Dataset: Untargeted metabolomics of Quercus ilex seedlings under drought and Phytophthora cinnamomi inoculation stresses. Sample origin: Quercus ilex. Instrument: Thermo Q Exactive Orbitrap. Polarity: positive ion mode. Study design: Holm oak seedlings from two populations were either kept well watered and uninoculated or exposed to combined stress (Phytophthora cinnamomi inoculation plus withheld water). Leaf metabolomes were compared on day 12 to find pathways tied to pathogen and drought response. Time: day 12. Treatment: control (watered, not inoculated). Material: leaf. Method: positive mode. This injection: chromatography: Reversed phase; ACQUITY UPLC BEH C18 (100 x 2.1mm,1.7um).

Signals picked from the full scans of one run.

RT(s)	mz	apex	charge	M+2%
398	523.2742	6.6e6	1	-
398	509.8853	2.5e6	2	-
398	445.2053	1.9e6	-	-
398	540.3010	1.4e6	-	-
398	147.0438	1.0e6	-	-
399	193.1196	8.6e6	-	-
399	545.2561	6.7e6	1	-
400	361.1640	4.4e6	1	-
400	389.1590	4.3e6	1	-
400	452.1907	3.8e6	-	-
400	469.3377	1.5e6	-	-
400	223.0935	1.3e6	-	-
400	225.1845	1.1e6	-	-
400	193.0857	8.4e6	1	-
400	249.1457	8.3e6	-	-
400	359.1483	6.9e6	1	-
400	487.2142	6.8e6	1	-
400	179.1427	5.9e6	1	-
400	609.2298	5.1e6	1	-
400	501.2300	3.1e6	-	-
400	225.1481	2.8e6	-	-
400	556.2743	2.5e6	-	-
400	395.7931	2.5e6	2	-
400	161.0594	1.7e6	-	-
400	244.1904	1.5e6	-	-
400	272.2216	1.4e6	-	-
400	371.1482	1.3e6	-	-
401	611.2455	4.6e6	1	-
401	137.1323	3.2e6	-	-
401	167.0699	3.1e6	-	-
401	445.1826	1.7e6	-	-
401	535.2508	1.3e6	-	-
401	198.1485	1.0e6	-	-
402	441.2087	6.2e6	1	-
402	399.2711	5.5e6	1	-
402	211.1688	3.9e6	1	-
402	251.1613	3.7e6	-	-
402	250.0775	2.9e6	-	-
402	295.1876	1.4e6	-	-
402	238.1409	1.2e6	-	-
402	229.1795	1.1e6	-	-
402	489.1726	1.1e6	-	-
402	387.1432	1.0e6	-	-
403	478.2274	8.9e6	1	-
403	379.3048	4.1e6	1	-
403	607.2137	2.6e6	-	-
403	392.2270	1.7e6	-	-
403	265.1405	1.4e6	-	-
403	597.2303	9.9e5	-	-
404	397.1827	8.8e6	1	-
404	254.2109	8.5e6	1	-
404	147.1165	7.2e6	-	-
404	122.0724	6.9e6	-	-
404	228.1267	6.2e6	2	-
404	105.0697	5.2e6	-	-
404	391.1356	4.2e6	1	-
404	123.0801	3.7e6	-	-
404	117.0696	3.5e6	-	-
404	340.0962	3.3e6	-	-
404	308.0699	2.9e6	-	-
404	577.2246	2.7e6	-	-
404	247.1089	2.6e6	-	-
404	107.0489	2.4e6	-	-
404	115.0540	2.3e6	-	-
404	523.1777	2.2e6	-	-
404	311.0781	2.2e6	-	-
404	299.1224	1.9e6	-	-
404	237.1844	1.8e6	-	-
404	309.1541	1.7e6	-	-
404	386.1801	1.6e6	-	-
404	91.0539	1.5e6	-	-
404	223.1690	1.3e6	-	-
404	326.1171	1.3e6	-	-
404	354.1504	1.3e6	-	-
404	341.1377	1.2e6	-	-
404	103.0539	1.0e6	-	-
404	277.1279	2.3e6	-	-
404	429.1723	1.3e6	-	-
404	525.2309	1.0e6	-	-
405	247.1300	6.7e6	-	-
405	505.2036	5.9e6	1	-
405	519.1828	5.4e6	1	-
405	355.1721	5.0e6	1	-
405	473.2349	4.6e6	1	-
405	237.1480	3.7e6	-	-
405	165.1271	2.6e6	-	-
405	501.2298	2.5e6	1	-
405	547.3442	2.5e6	-	-
405	465.2112	2.3e6	-	-
405	519.1470	2.2e6	-	-
405	483.2208	2.0e6	-	-
405	203.1792	2.0e6	-	-
405	573.2512	1.8e6	-	-
405	514.2273	1.8e6	-	-
405	200.1641	1.7e6	-	-
405	423.2346	1.7e6	-	-
405	391.1723	1.5e6	-	-
405	537.1934	1.3e6	-	-
405	350.2167	1.2e6	-	-
405	357.2605	1.1e6	-	-
405	254.1723	9.9e5	-	-
406	553.1882	3.3e6	-	-
407	249.1457	9.6e6	1	-
407	229.1196	9.3e6	-	-
407	151.1115	7.2e6	1	-
407	153.0907	3.1e6	-	-
407	464.3086	2.1e6	-	-
407	236.1671	1.8e6	-	-
407	125.0959	1.8e6	-	-
407	311.1163	1.6e6	-	-
407	442.3267	1.5e6	-	-
407	163.1114	1.5e6	-	-
407	677.2406	1.2e6	-	-
407	575.2089	1.2e6	-	-
407	485.2352	1.1e6	-	-
407	555.2766	1.0e6	-	-
408	835.3135	3.4e6	1	-
408	455.1880	3.1e6	-	-
408	195.1351	2.7e6	-	-
408	561.2297	2.7e6	1	-
408	415.1945	2.7e6	-	-
408	547.2151	1.9e6	-	-
408	213.1845	9.5e6	1	-
408	256.2266	6.8e6	-	-
408	437.2375	4.3e6	1	8
408	545.2561	3.9e6	-	-
408	295.1214	2.5e6	-	-
408	151.1479	2.0e6	-	-
408	529.2614	2.0e6	-	-
408	454.2641	1.8e6	-	-
408	238.0956	1.4e6	-	-
408	95.0853	1.3e6	-	-
409	158.1537	3.1e6	-	-
409	556.2750	1.4e6	-	-
410	485.1989	3.0e6	1	46
410	463.2164	2.0e6	-	-
410	334.2590	2.0e6	-	-
410	689.4926	1.4e6	-	-
410	523.2744	1.2e6	-	-
410	540.3017	1.0e6	-	-
411	503.1880	3.0e6	-	-
411	498.2324	2.4e6	-	-
411	481.3024	2.0e6	-	-
411	103.0704	1.3e6	-	-
411	361.2943	1.2e6	-	-
411	475.8712	1.2e6	-	-
412	540.2431	9.8e6	1	-
412	163.0751	9.4e6	1	-
412	325.1277	5.5e6	1	-
412	131.0490	5.1e6	-	-
412	377.1590	4.9e6	1	-
412	591.2401	2.2e6	1	-
412	523.2168	1.5e6	-	-
412	486.8628	1.2e6	3	-
412	343.1381	1.1e6	-	-
412	307.1173	1.0e6	-	-
412	545.1645	2.1e6	1	-
412	179.0699	2.0e6	-	-
412	525.3624	2.0e6	-	-
412	563.2458	1.4e6	1	-
412	417.1536	1.3e6	-	-
412	307.2627	1.2e6	-	-
412	401.1589	9.9e5	-	-
413	537.1935	3.6e6	1	-
413	235.1662	3.1e6	-	-
413	137.1323	2.9e6	-	-
413	547.3444	2.1e6	1	-
413	457.2038	1.2e6	-	-
413	475.2166	1.0e6	-	-
414	588.3006	5.4e6	1	-
414	225.1481	5.3e6	-	-
414	497.1986	4.3e6	1	-
414	607.2714	3.0e6	1	-
414	207.0987	2.3e6	-	-
414	295.1876	2.1e6	-	-
414	571.2739	1.9e6	-	-
414	305.1142	1.8e6	-	-
414	473.2351	1.7e6	-	-
414	533.1281	1.5e6	-	-
414	413.2140	1.3e6	-	-
414	517.2051	1.1e6	-	-
415	515.1881	8.6e6	1	-
415	441.2088	7.0e6	1	9
415	244.1904	6.8e6	-	-
415	505.1673	5.5e6	1	-
415	641.2559	4.7e6	-	-
415	510.2327	4.1e6	-	-
415	272.2216	3.8e6	-	-
415	499.2147	2.8e6	1	-
415	561.2299	2.3e6	-	-
415	465.1746	2.2e6	-	-
415	283.1537	2.0e6	-	-
415	167.1427	1.8e6	-	-
415	492.2432	1.7e6	1	-
415	233.1169	1.6e6	-	-
415	163.1114	1.6e6	-	-
415	291.1200	1.4e6	-	-
415	493.2062	1.3e6	-	-
415	317.1379	1.1e6	-	-
416	543.2404	3.7e6	1	-
